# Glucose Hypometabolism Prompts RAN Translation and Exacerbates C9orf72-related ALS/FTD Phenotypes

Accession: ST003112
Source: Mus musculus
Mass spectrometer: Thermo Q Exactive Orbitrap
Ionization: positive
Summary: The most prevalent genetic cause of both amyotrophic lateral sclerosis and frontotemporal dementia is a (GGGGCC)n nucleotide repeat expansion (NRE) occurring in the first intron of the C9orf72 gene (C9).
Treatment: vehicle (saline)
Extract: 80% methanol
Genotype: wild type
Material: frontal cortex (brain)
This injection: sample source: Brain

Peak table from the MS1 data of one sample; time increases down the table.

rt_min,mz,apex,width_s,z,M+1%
5.34,192.137,1.3e5,29,-,-
5.34,112.050,1.1e5,16,-,-
5.34,257.112,9.5e4,19,-,-
5.34,567.693,7.9e4,12,-,-
5.34,268.177,7.8e4,15,-,-
5.34,295.102,6.9e4,21,-,-
5.34,115.086,6.6e4,7,-,-
5.34,144.065,6.1e4,5,-,-
5.34,174.185,6.0e4,7,-,-
5.34,195.148,3.0e4,40,-,-
5.36,113.070,5.5e5,6,-,-
5.36,210.087,9.7e4,17,-,-
5.36,316.160,9.4e4,12,-,-
5.36,139.049,8.9e4,16,-,-
5.36,400.242,5.8e4,20,-,-
5.36,304.174,5.3e4,22,-,-
5.36,122.060,5.1e4,6,-,-
5.36,184.111,2.6e4,12,-,-
5.38,95.060,5.4e5,6,-,-
5.38,276.179,1.9e5,16,1,26
5.38,172.115,8.6e4,60,-,-
5.38,138.068,5.4e4,12,-,-
5.38,146.018,4.9e4,48,-,-
5.38,164.055,4.3e4,19,-,-
5.38,71.012,4.0e4,4,-,-
5.38,233.148,3.7e4,8,-,-
5.40,136.111,2.4e5,10,1,15
5.40,258.108,1.9e5,11,-,-
5.40,187.122,6.9e4,22,-,-
5.40,494.017,6.0e4,9,-,-
5.40,194.084,5.9e4,33,-,-
5.40,182.144,5.2e4,9,-,-
5.40,204.195,4.4e4,14,-,-
5.40,106.971,4.3e4,7,-,-
5.40,126.102,4.2e4,12,-,-
5.40,170.080,3.9e4,6,-,-
5.40,185.091,3.6e4,6,-,-
5.42,347.148,3.9e5,9,1,10
5.42,266.195,1.5e5,20,-,-
5.42,165.113,8.7e4,77,-,-
